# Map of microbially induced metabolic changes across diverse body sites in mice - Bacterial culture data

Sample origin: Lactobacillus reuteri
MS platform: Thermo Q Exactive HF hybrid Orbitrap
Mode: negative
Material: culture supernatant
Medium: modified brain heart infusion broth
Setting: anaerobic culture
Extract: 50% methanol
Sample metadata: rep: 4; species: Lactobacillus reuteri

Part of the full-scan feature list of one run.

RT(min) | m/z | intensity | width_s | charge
5.95 | 189.931 | 2.4e4 | 32 | -
5.95 | 634.268 | 2.3e4 | 3 | -
5.95 | 439.218 | 1.9e4 | 5 | -
5.95 | 230.943 | 1.3e4 | 21 | -
5.96 | 471.259 | 1.1e5 | 4 | 1
5.96 | 295.140 | 9.0e4 | 4 | 1
5.96 | 116.928 | 8.7e4 | 9 | -
5.96 | 337.150 | 5.2e4 | 5 | 1
5.96 | 226.799 | 3.7e4 | 37 | -
5.96 | 430.028 | 2.7e4 | 23 | -
5.96 | 136.909 | 2.2e4 | 20 | -
5.96 | 342.129 | 1.6e4 | 4 | -
5.96 | 334.151 | 1.2e4 | 4 | -
5.97 | 516.181 | 4.6e4 | 5 | 1
5.97 | 482.260 | 1.7e4 | 4 | -
5.97 | 368.912 | 1.3e4 | 25 | -
5.99 | 225.061 | 3.3e4 | 9 | -
5.99 | 243.097 | 1.9e4 | 6 | -
5.99 | 362.134 | 1.8e4 | 5 | -
5.99 | 550.359 | 1.5e4 | 22 | -
6.00 | 129.019 | 6.8e4 | 6 | -
6.00 | 173.008 | 4.4e4 | 6 | -
6.00 | 228.062 | 4.4e4 | 5 | -
6.00 | 194.990 | 1.4e4 | 5 | -
6.01 | 327.130 | 7.9e4 | 4 | 1
6.01 | 314.134 | 2.8e4 | 4 | -
6.01 | 463.179 | 2.7e4 | 4 | -
6.01 | 85.029 | 2.1e4 | 6 | -
6.01 | 145.941 | 1.8e4 | 25 | -
6.02 | 229.118 | 5.1e4 | 5 | 1
6.02 | 465.158 | 2.5e4 | 5 | -
6.02 | 186.113 | 2.0e4 | 11 | -
6.02 | 182.896 | 1.6e4 | 21 | -
6.03 | 87.024 | 1.3e4 | 4 | -
6.05 | 277.154 | 3.0e4 | 8 | -
6.05 | 104.035 | 2.0e4 | 6 | -
6.05 | 404.145 | 1.4e4 | 5 | -
6.05 | 493.262 | 1.3e4 | 5 | -
6.05 | 360.122 | 1.2e4 | 4 | -
6.06 | 185.949 | 1.7e4 | 22 | -
6.06 | 387.285 | 1.3e4 | 3 | -
6.07 | 136.862 | 7.4e4 | 20 | -
6.07 | 355.161 | 4.9e4 | 5 | 1
6.07 | 553.122 | 3.1e4 | 4 | 1
6.07 | 256.081 | 2.9e4 | 12 | -
6.07 | 136.861 | 2.8e4 | 18 | -
6.07 | 100.953 | 1.2e4 | 22 | -
6.08 | 491.153 | 7.4e4 | 4 | 1
6.08 | 314.207 | 7.3e4 | 5 | 1
6.08 | 235.925 | 5.6e4 | 33 | -
6.08 | 332.099 | 4.7e4 | 76 | -
6.08 | 360.195 | 3.7e4 | 5 | 1
6.08 | 336.857 | 3.0e4 | 16 | -
6.08 | 543.166 | 2.9e4 | 4 | 1
6.08 | 454.194 | 1.9e4 | 4 | -
6.08 | 559.140 | 1.8e4 | 4 | -
6.08 | 240.910 | 1.5e4 | 17 | -
6.09 | 340.223 | 9.1e4 | 14 | 1
6.09 | 409.217 | 4.5e4 | 4 | 1
6.09 | 147.938 | 2.2e4 | 21 | -
6.09 | 259.129 | 1.2e4 | 13 | -
6.11 | 311.100 | 2.3e4 | 4 | -
6.11 | 299.097 | 1.7e4 | 6 | -
6.11 | 327.063 | 1.6e4 | 4 | -
6.11 | 468.244 | 1.4e4 | 4 | -
6.11 | 337.137 | 1.2e4 | 4 | -
6.12 | 144.943 | 5.8e4 | 24 | -
6.12 | 180.899 | 4.9e4 | 23 | -
6.12 | 369.176 | 4.8e4 | 4 | 1
6.12 | 414.064 | 3.2e4 | 15 | -
6.12 | 378.127 | 2.6e4 | 5 | -
6.12 | 253.082 | 1.4e4 | 15 | -
6.13 | 388.117 | 3.0e4 | 4 | -
6.13 | 191.928 | 2.8e4 | 30 | -
6.13 | 362.134 | 1.8e4 | 4 | -
6.14 | 188.932 | 9.1e4 | 33 | -
6.14 | 172.985 | 1.5e4 | 16 | -
6.14 | 302.150 | 1.2e4 | 4 | -
6.15 | 229.045 | 4.2e4 | 5 | -
6.15 | 150.055 | 4.0e4 | 14 | 1
6.15 | 123.911 | 2.7e4 | 9 | -
6.15 | 242.077 | 2.6e4 | 6 | -
6.15 | 306.093 | 2.3e4 | 17 | -
6.15 | 571.273 | 1.4e4 | 6 | 1
6.15 | 118.930 | 1.3e4 | 9 | -
6.18 | 394.171 | 1.8e4 | 4 | -
6.18 | 98.906 | 1.4e4 | 19 | -
6.18 | 166.050 | 1.2e4 | 15 | -
6.19 | 306.156 | 1.1e5 | 4 | 1
6.19 | 459.154 | 5.6e4 | 4 | 1
6.19 | 113.007 | 5.2e4 | 5 | -
6.19 | 352.161 | 2.1e4 | 3 | -
6.19 | 274.889 | 1.6e4 | 15 | -
6.19 | 87.024 | 1.2e4 | 7 | -
6.20 | 306.944 | 3.3e4 | 15 | -
6.20 | 299.918 | 2.5e4 | 34 | -
6.20 | 283.126 | 2.5e4 | 4 | -
6.20 | 273.072 | 2.3e4 | 5 | -
6.20 | 481.135 | 1.6e4 | 3 | -
6.21 | 295.126 | 8.4e4 | 5 | -
6.21 | 253.043 | 4.9e4 | 5 | -
6.21 | 363.113 | 2.3e4 | 5 | -
6.21 | 261.126 | 1.4e4 | 4 | -
6.22 | 112.963 | 7.4e4 | 3 | -
6.22 | 396.137 | 2.6e4 | 5 | -
6.22 | 350.132 | 1.7e4 | 4 | -
6.22 | 395.892 | 1.3e4 | 4 | -
6.24 | 283.119 | 4.5e4 | 5 | -
6.24 | 267.091 | 2.8e4 | 5 | -
6.24 | 256.919 | 1.8e4 | 30 | -
6.24 | 321.030 | 1.4e4 | 7 | -
6.24 | 426.837 | 1.3e4 | 14 | -
6.24 | 262.910 | 1.2e4 | 14 | -
6.25 | 113.007 | 9.9e4 | 3 | -
6.25 | 222.983 | 6.7e4 | 21 | -
6.25 | 634.322 | 2.0e4 | 6 | 1
6.25 | 112.975 | 1.5e4 | 7 | -
6.25 | 462.181 | 1.2e4 | 20 | -
6.26 | 112.963 | 9.7e4 | 5 | -
6.26 | 260.915 | 2.2e4 | 48 | -
6.26 | 293.149 | 1.6e4 | 3 | -
6.27 | 290.970 | 1.1e5 | 18 | -
6.27 | 374.931 | 3.3e4 | 12 | -
6.27 | 482.051 | 2.0e4 | 17 | -
6.27 | 112.978 | 1.9e4 | 3 | -
6.27 | 243.061 | 1.3e4 | 5 | -
6.27 | 308.959 | 1.2e4 | 12 | -
6.28 | 102.948 | 1.1e5 | 4 | -
6.28 | 123.911 | 4.1e4 | 10 | -
6.28 | 151.996 | 2.9e4 | 30 | -
6.28 | 263.139 | 1.7e4 | 4 | -
6.29 | 121.913 | 1.0e5 | 15 | -
6.29 | 112.993 | 2.3e4 | 7 | -
6.29 | 165.902 | 1.4e4 | 12 | -
6.29 | 194.891 | 1.3e4 | 12 | -
6.30 | 112.976 | 2.4e4 | 6 | -
6.30 | 358.179 | 1.8e4 | 22 | -
6.30 | 423.944 | 1.4e4 | 8 | -
6.30 | 251.803 | 1.2e4 | 23 | -
6.31 | 358.957 | 9.5e4 | 19 | 1
6.31 | 314.134 | 3.7e4 | 4 | -
6.31 | 112.977 | 2.7e4 | 6 | -
6.31 | 394.194 | 2.2e4 | 21 | -
6.31 | 425.202 | 1.5e4 | 5 | -
6.31 | 179.879 | 1.4e4 | 11 | -
6.31 | 562.811 | 1.3e4 | 6 | -
6.31 | 112.665 | 1.2e4 | 10 | -
6.32 | 112.963 | 9.1e4 | 4 | -
6.32 | 494.931 | 4.2e4 | 14 | -
6.32 | 328.902 | 3.2e4 | 27 | -
6.32 | 442.918 | 2.4e4 | 20 | -
6.32 | 324.906 | 2.1e4 | 27 | -
6.32 | 646.879 | 1.7e4 | 14 | -
6.33 | 84.990 | 1.0e5 | 16 | -
6.33 | 113.008 | 5.5e4 | 3 | -
6.33 | 292.985 | 5.5e4 | 24 | -
6.33 | 578.892 | 2.1e4 | 19 | -
6.33 | 344.217 | 2.1e4 | 4 | -
6.33 | 435.892 | 1.3e4 | 19 | -
6.33 | 396.893 | 1.2e4 | 6 | -
6.34 | 182.976 | 4.2e4 | 22 | -
6.34 | 360.972 | 4.1e4 | 23 | -
6.34 | 235.119 | 3.1e4 | 5 | -
6.34 | 129.975 | 2.9e4 | 30 | -
6.34 | 331.001 | 2.8e4 | 7 | -
6.34 | 510.905 | 2.0e4 | 22 | -
6.34 | 409.309 | 1.3e4 | 6 | -
6.34 | 512.920 | 1.3e4 | 24 | -
6.35 | 426.944 | 5.4e4 | 15 | 1
6.35 | 396.889 | 3.1e4 | 23 | -
6.35 | 112.976 | 2.8e4 | 4 | -
6.35 | 562.918 | 2.7e4 | 13 | -
6.35 | 112.995 | 2.5e4 | 7 | -
6.35 | 682.812 | 2.4e4 | 19 | -
6.35 | 690.876 | 1.9e4 | 6 | -
6.35 | 316.841 | 1.6e4 | 14 | -
6.35 | 741.847 | 1.2e4 | 11 | -
6.35 | 332.999 | 1.2e4 | 13 | -
6.36 | 327.905 | 1.7e4 | 27 | -
6.37 | 279.108 | 9.9e4 | 5 | 1
6.37 | 428.959 | 3.4e4 | 16 | -
6.37 | 392.894 | 3.0e4 | 19 | -
6.37 | 287.970 | 2.8e4 | 26 | -
6.37 | 706.850 | 2.7e4 | 10 | -
6.37 | 556.046 | 2.5e4 | 16 | -
6.37 | 234.100 | 2.3e4 | 4 | -
6.37 | 732.857 | 2.1e4 | 8 | -
6.37 | 424.935 | 1.8e4 | 6 | -
6.37 | 630.905 | 1.8e4 | 9 | -
6.37 | 220.964 | 1.6e4 | 9 | -
6.37 | 734.825 | 1.3e4 | 9 | -
6.38 | 740.844 | 1.1e5 | 11 | -
6.38 | 530.863 | 8.1e4 | 20 | -
6.38 | 598.851 | 5.5e4 | 16 | -
6.38 | 510.879 | 2.9e4 | 11 | -
6.38 | 625.244 | 2.5e4 | 6 | 1
6.38 | 355.957 | 2.4e4 | 23 | -
6.38 | 152.977 | 1.6e4 | 27 | -
6.38 | 693.231 | 1.5e4 | 4 | -
6.38 | 491.931 | 1.5e4 | 12 | -
